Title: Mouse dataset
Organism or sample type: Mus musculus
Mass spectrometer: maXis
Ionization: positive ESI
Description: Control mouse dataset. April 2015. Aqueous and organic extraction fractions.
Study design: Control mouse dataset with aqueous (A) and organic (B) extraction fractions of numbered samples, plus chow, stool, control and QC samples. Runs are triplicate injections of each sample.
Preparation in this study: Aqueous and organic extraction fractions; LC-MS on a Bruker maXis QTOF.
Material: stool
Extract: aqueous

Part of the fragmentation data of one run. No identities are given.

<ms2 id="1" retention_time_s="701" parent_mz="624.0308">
<Mz>477.9877 540.0059 622.0285</Mz>
<RelativeIntensity>4.2 11.7 100.0</RelativeIntensity>
</ms2>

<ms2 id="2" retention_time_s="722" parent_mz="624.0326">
<Mz>477.9913 540.0046 558.0161 622.0281</Mz>
<RelativeIntensity>5.6 12.6 5.5 100.0</RelativeIntensity>
</ms2>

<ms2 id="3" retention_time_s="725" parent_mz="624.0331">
<Mz>477.9894 540.0064 558.0143 622.0290</Mz>
<RelativeIntensity>4.7 13.9 4.5 100.0</RelativeIntensity>
</ms2>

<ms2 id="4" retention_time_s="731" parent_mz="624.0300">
<Mz>477.9859 540.0051 622.0283</Mz>
<RelativeIntensity>5.7 12.6 100.0</RelativeIntensity>
</ms2>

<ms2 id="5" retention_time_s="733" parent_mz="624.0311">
<Mz>393.9697 477.9883 540.0038 558.0143 622.0281</Mz>
<RelativeIntensity>4.5 6.6 16.4 7.0 100.0</RelativeIntensity>
</ms2>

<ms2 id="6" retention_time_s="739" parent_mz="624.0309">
<Mz>477.9897 540.0054 558.0152 622.0284</Mz>
<RelativeIntensity>4.7 12.2 4.2 100.0</RelativeIntensity>
</ms2>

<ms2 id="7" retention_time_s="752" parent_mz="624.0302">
<Mz>477.9888 540.0053 558.0167 622.0285</Mz>
<RelativeIntensity>4.8 12.6 4.6 100.0</RelativeIntensity>
</ms2>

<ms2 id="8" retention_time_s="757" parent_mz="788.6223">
<Mz>126.0021 174.1468 184.0724 185.0756 395.3715 450.1014 529.2475 592.8819 786.5452 787.0256</Mz>
<RelativeIntensity>5.2 5.4 100.0 11.2 5.1 5.1 4.9 6.6 10.4 10.9</RelativeIntensity>
</ms2>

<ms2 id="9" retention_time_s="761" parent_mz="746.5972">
<Mz>104.1092 129.0541 184.0732 233.8986 261.1353 386.3062 450.2743 457.1248 508.9925 744.9756</Mz>
<RelativeIntensity>11.2 14.7 100.0 9.3 10.3 10.3 9.8 12.2 12.3 12.2</RelativeIntensity>
</ms2>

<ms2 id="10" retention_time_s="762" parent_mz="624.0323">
<Mz>477.9877 540.0060 558.0145 622.0289</Mz>
<RelativeIntensity>5.6 13.7 6.0 100.0</RelativeIntensity>
</ms2>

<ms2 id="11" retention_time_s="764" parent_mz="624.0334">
<Mz>477.9895 540.0047 558.0157 622.0293</Mz>
<RelativeIntensity>4.3 11.7 4.4 100.0</RelativeIntensity>
</ms2>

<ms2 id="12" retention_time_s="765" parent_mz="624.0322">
<Mz>477.9897 540.0054 558.0162 622.0286</Mz>
<RelativeIntensity>7.2 13.1 6.2 100.0</RelativeIntensity>
</ms2>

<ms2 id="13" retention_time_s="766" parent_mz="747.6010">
<Mz>117.0888 128.9593 184.0719 185.0749 188.1015 237.1485 257.1818 293.8635 605.5710 728.4896</Mz>
<RelativeIntensity>11.8 13.0 100.0 16.8 14.1 12.0 13.7 12.8 23.6 12.8</RelativeIntensity>
</ms2>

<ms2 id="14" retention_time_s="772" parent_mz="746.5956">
<Mz>128.9479 184.0720 195.1070 302.9151 334.1601 494.8809 603.5249 612.9509 710.9824 727.4622</Mz>
<RelativeIntensity>12.7 100.0 13.6 11.9 15.2 12.3 21.1 12.9 11.5 13.8</RelativeIntensity>
</ms2>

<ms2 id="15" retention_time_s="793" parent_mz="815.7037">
<Mz>151.0325 184.0724 685.4568 728.7419 772.2535 791.4944 800.0729 812.5540 813.6177 813.6824</Mz>
<RelativeIntensity>7.6 100.0 7.2 7.2 7.4 7.9 7.8 7.2 7.5 9.4</RelativeIntensity>
</ms2>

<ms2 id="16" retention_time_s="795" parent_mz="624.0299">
<Mz>393.9722 477.9888 540.0063 558.0181 622.0280</Mz>
<RelativeIntensity>4.4 7.3 13.3 4.2 100.0</RelativeIntensity>
</ms2>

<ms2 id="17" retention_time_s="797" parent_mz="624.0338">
<Mz>475.9925 477.9895 540.0054 558.0150 622.0291</Mz>
<RelativeIntensity>5.1 5.6 15.6 5.7 100.0</RelativeIntensity>
</ms2>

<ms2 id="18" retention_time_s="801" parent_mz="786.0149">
<Mz>135.1244 146.9876 184.0723 185.0768 435.2910 484.3167 744.7262 783.5726 783.8618 786.0133</Mz>
<RelativeIntensity>6.9 6.8 100.0 8.2 6.3 6.8 6.5 7.1 6.5 26.2</RelativeIntensity>
</ms2>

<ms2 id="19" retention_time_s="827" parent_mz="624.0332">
<Mz>393.9698 477.9902 540.0038 558.0161 622.0286</Mz>
<RelativeIntensity>4.1 4.9 13.2 4.8 100.0</RelativeIntensity>
</ms2>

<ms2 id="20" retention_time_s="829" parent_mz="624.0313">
<Mz>477.9893 540.0059 558.0206 622.0286</Mz>
<RelativeIntensity>5.6 13.3 5.2 100.0</RelativeIntensity>
</ms2>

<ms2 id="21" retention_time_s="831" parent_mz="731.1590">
<Mz>184.0744 284.8080 365.1106 389.2574 680.8012 728.2441 728.4759 728.7355 728.9988 731.1585</Mz>
<RelativeIntensity>35.8 28.3 24.9 26.3 21.4 54.9 29.5 74.0 35.3 100.0</RelativeIntensity>
</ms2>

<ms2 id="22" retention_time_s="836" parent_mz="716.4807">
<Mz>175.1383 215.1452 461.2876 467.3154 471.1799 533.3270 662.7466 674.6765 703.9264 716.4829</Mz>
<RelativeIntensity>17.9 19.8 18.2 18.4 16.9 17.9 17.7 17.2 22.8 100.0</RelativeIntensity>
</ms2>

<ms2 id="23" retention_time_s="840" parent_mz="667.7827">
<Mz>252.8722 357.9061 447.2938 505.3535 525.3480 621.4206 622.0256 665.9594 666.1967 667.7860</Mz>
<RelativeIntensity>20.7 15.8 18.3 19.9 21.6 15.8 26.4 31.3 35.4 100.0</RelativeIntensity>
</ms2>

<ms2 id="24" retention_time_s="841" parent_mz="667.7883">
<Mz>284.8095 342.2121 438.2806 525.3312 622.0190 643.1996 665.9485 666.0495 666.1967 667.7861</Mz>
<RelativeIntensity>14.3 19.2 22.0 15.8 32.5 15.2 53.2 15.6 100.0 71.9</RelativeIntensity>
</ms2>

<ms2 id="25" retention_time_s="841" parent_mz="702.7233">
<Mz>186.1226 284.8129 339.2823 353.2153 365.1120 682.1006 699.7379 699.9648 700.4705 702.7324</Mz>
<RelativeIntensity>50.6 31.2 34.8 33.2 36.8 32.4 37.7 33.6 49.8 100.0</RelativeIntensity>
</ms2>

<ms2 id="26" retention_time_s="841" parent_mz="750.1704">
<Mz>184.0636 401.2654 475.2974 482.3133 483.3145 513.3352 649.1592 678.8248 748.0018 750.1610</Mz>
<RelativeIntensity>14.5 13.7 14.3 18.6 16.4 17.0 19.0 14.5 13.9 100.0</RelativeIntensity>
</ms2>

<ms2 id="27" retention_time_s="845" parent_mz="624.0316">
<Mz>475.9933 477.9874 540.0056 558.0156 622.0295</Mz>
<RelativeIntensity>4.0 5.3 12.4 4.9 100.0</RelativeIntensity>
</ms2>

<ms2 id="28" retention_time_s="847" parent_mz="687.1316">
<Mz>128.1244 330.1811 342.2340 431.2629 447.3058 518.8600 647.9324 672.1675 679.4642 687.1278</Mz>
<RelativeIntensity>14.4 13.2 13.5 17.1 15.2 13.3 13.3 13.5 15.0 100.0</RelativeIntensity>
</ms2>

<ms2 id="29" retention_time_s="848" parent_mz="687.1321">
<Mz>190.9042 371.7346 447.2812 466.3131 468.3155 496.8332 508.9613 624.0825 684.1965 687.1309</Mz>
<RelativeIntensity>19.8 17.5 16.1 20.3 14.1 15.8 14.1 15.0 14.1 100.0</RelativeIntensity>
</ms2>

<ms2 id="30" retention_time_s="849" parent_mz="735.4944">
<Mz>409.2721 436.9492 454.3039 464.9879 497.9716 691.7261 691.9751 726.2941 733.5129 735.4959</Mz>
<RelativeIntensity>24.9 20.6 18.8 20.1 20.1 28.2 27.7 19.0 25.1 100.0</RelativeIntensity>
</ms2>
